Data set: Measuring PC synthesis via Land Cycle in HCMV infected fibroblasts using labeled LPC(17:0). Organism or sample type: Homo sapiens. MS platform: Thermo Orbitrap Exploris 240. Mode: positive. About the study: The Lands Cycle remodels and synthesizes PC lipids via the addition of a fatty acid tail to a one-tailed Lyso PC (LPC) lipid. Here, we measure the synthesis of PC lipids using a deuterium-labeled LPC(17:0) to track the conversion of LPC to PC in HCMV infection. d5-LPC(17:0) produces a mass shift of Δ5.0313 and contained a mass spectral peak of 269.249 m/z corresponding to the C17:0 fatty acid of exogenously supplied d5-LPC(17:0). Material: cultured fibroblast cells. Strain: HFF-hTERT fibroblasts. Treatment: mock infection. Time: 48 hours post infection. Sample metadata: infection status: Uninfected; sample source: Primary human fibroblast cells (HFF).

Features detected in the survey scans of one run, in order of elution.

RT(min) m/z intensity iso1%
2.57 774.9889 1.5e5 -
2.58 1179.2537 4.0e5 -
2.58 730.0771 2.3e5 -
2.59 721.0408 1.3e5 -
2.60 834.2398 2.2e5 -
2.60 441.2249 1.9e5 -
2.61 324.1958 2.2e5 -
2.61 813.2039 2.0e5 -
2.62 409.2374 7.1e5 31
2.62 684.0937 5.1e5 -
2.62 837.1909 4.1e5 -
2.62 445.1683 2.8e5 -
2.63 676.2389 3.0e5 -
2.63 793.0497 1.7e5 -
2.63 772.9907 1.5e5 -
2.64 436.2694 2.6e5 -
2.64 1243.2306 2.0e5 -
2.64 1261.2226 1.9e5 -
2.65 733.5498 3.9e5 -
2.65 284.2946 1.3e5 -
2.65 798.0662 1.3e5 -
2.66 556.2752 1.3e5 -
2.67 685.0969 2.0e5 -
2.67 551.1737 1.2e5 -
2.68 719.0441 3.6e5 -
2.68 761.2203 1.8e5 -
2.68 1238.2143 1.7e5 -
2.68 676.5109 1.5e5 -
2.69 783.0199 1.4e5 -
2.69 680.2353 1.2e5 -
2.69 330.1125 1.1e5 -
2.70 687.1696 1.7e5 -
2.71 365.1649 1.5e5 -
2.71 996.2547 1.5e5 -
2.72 1066.2976 2.8e5 66
2.72 720.0473 1.3e5 -
2.73 223.0637 1.7e5 -
2.73 418.2585 1.5e5 -
2.74 914.3225 4.5e5 63
2.74 790.5887 3.5e5 51
2.74 242.2842 1.9e5 -
2.74 390.1700 1.8e5 -
2.74 730.0773 1.8e5 -
2.74 793.0491 1.7e5 -
2.74 900.3070 1.5e5 -
2.74 484.2684 1.4e5 -
2.74 439.2851 1.4e5 -
2.75 933.2735 1.4e5 -
2.75 265.1797 1.2e5 -
2.76 1295.1731 1.5e5 -
2.79 729.0736 4.4e5 -
2.79 725.0628 1.4e5 -
2.79 1261.2235 1.4e5 -
2.79 704.0609 7.8e4 -
2.80 855.0201 1.3e5 -
2.80 803.0781 1.3e5 -
2.80 798.0644 7.9e4 -
2.81 789.2119 1.3e5 -
2.81 395.7981 9.0e4 -
2.81 723.2844 8.2e4 -
2.82 807.1318 1.2e5 -
2.82 250.1858 7.9e4 -
2.82 817.7232 7.0e4 -
2.83 283.0787 4.5e5 -
2.83 235.1693 3.8e5 -
2.83 1189.3013 9.6e4 -
2.83 251.2006 9.1e4 -
2.83 768.9722 8.5e4 -
2.84 721.0424 9.4e4 -
2.84 449.1207 8.6e4 -
2.84 613.1812 8.1e4 -
2.84 213.0369 6.9e4 -
2.84 409.0797 6.3e4 -
2.85 769.1767 1.3e5 -
2.85 663.0926 7.8e4 -
2.86 241.0682 1.3e5 -
2.86 700.2531 9.9e4 -
2.86 772.9910 9.1e4 -
2.86 231.0350 8.8e4 -
2.86 762.2187 8.7e4 -
2.86 916.3293 8.2e4 -
2.86 597.2015 6.9e4 -
2.87 870.2969 2.5e5 48
2.87 1424.3667 1.1e5 -
2.87 641.1038 1.1e5 -
2.87 490.1708 7.8e4 -
2.87 779.0011 7.4e4 -
2.87 681.2634 7.1e4 -
2.87 484.2879 6.6e4 -
2.88 280.2634 1.3e5 -
2.89 237.1849 2.4e5 -
2.89 296.2584 7.7e4 -
2.90 330.1125 1.1e5 -
2.90 284.0822 8.5e4 -
2.90 719.0670 7.0e4 -
2.91 1425.3686 7.5e4 -
2.92 423.0477 7.7e4 -
2.95 688.1998 7.8e4 -
2.95 451.3141 7.7e4 47
2.96 332.3312 3.7e5 33
2.96 200.2009 2.9e5 -
2.96 840.5682 1.3e5 33
3.02 486.2123 3.0e5 -
3.02 796.5420 1.8e5 52
3.02 313.1434 6.2e4 -
3.03 752.5160 2.4e5 -
3.03 429.3011 7.4e4 -
3.04 407.2879 6.2e4 -
3.05 345.1849 3.0e5 33
3.05 469.1857 1.2e5 -
3.05 414.2638 8.9e4 -
3.05 251.1430 7.7e4 -
3.06 753.5192 9.7e4 -
3.06 491.1677 8.9e4 39
3.09 301.1410 1.3e5 -
3.11 708.4896 3.1e5 48
3.11 357.1472 1.3e5 -
3.11 1025.2809 9.3e4 -
3.12 1029.2331 1.0e5 -
3.13 1106.3646 9.3e4 94
3.13 267.1719 8.3e4 -
3.14 259.1540 2.6e5 21
3.14 462.3427 1.8e5 31
3.14 365.2111 9.2e4 -
3.14 380.2796 6.8e4 -
3.15 664.4633 3.8e5 44
3.15 870.2970 3.0e5 61
3.15 384.2076 2.1e5 16
3.15 848.6307 1.5e5 54
3.15 487.2155 9.9e4 -
3.15 279.1591 7.5e4 -
3.16 849.1173 1.2e5 -
3.20 642.1666 8.5e4 -
3.21 620.4370 3.5e5 39
3.21 619.1808 9.2e4 -
3.22 282.2791 1.1e5 -
3.24 636.2078 7.2e5 36
3.25 576.4108 3.8e5 35
3.25 641.1631 2.2e5 -
3.26 399.2507 2.9e5 -
3.26 817.2214 6.2e4 -
3.32 533.3878 1.0e5 -
3.35 532.3844 2.9e5 -
3.36 371.1628 1.1e5 -
3.37 468.3085 1.5e5 -
3.38 488.3583 1.6e5 -
3.56 356.2796 7.0e4 -
3.59 850.1201 6.2e4 76
3.60 853.1291 1.2e5 -
3.63 807.1324 2.3e5 43
3.63 859.1460 1.4e5 -
3.63 876.1358 9.1e4 65
3.64 921.1163 8.5e4 -
3.65 854.1325 6.9e4 -
3.66 769.1754 1.9e5 50
3.66 871.3002 1.8e5 -
3.66 400.3059 7.7e4 -
3.67 860.1490 6.8e4 -
3.70 856.2811 7.1e4 -
3.71 1215.3166 2.4e5 -
3.74 444.3320 7.8e4 27
3.94 1214.3131 3.4e5 -
3.95 494.3242 4.8e5 -
3.98 528.2722 8.5e4 36
4.02 1216.3197 1.1e5 -
4.04 1220.2720 6.8e4 48
4.05 870.2970 3.1e5 -
4.05 330.3367 8.3e4 -
4.05 678.4789 6.7e4 42
4.07 255.0838 7.3e4 -
4.07 490.3374 6.3e4 -
4.08 425.2147 3.9e5 25
4.08 504.3532 1.9e5 26
4.08 329.1595 1.7e5 26
4.09 403.2328 5.3e5 27
4.09 495.3276 1.4e5 -
4.09 1219.2691 9.4e4 -
4.12 302.3054 1.2e5 25
4.12 482.3241 1.1e5 -
4.15 634.4526 6.4e4 -
4.17 1041.1587 1.1e5 -
4.18 981.2538 3.2e5 24
4.18 1062.3390 2.3e5 -
4.18 274.2740 6.7e4 -
4.19 985.2066 6.4e5 28
4.19 1068.1783 9.3e4 -
4.19 525.2781 7.9e4 -
4.20 1051.1877 9.2e4 66
4.21 987.7517 8.2e4 -
4.22 522.3190 1.9e5 34
4.22 999.1741 1.5e5 57
4.22 385.2739 1.2e5 35
4.22 1045.1710 9.2e4 -
4.22 568.3397 7.9e4 -
4.22 590.4263 7.0e4 -
4.24 1406.3558 3.5e5 76
4.24 544.3398 2.0e5 -
4.24 288.9220 1.4e5 -
4.24 385.1784 1.3e5 -
4.25 524.2748 2.5e5 -
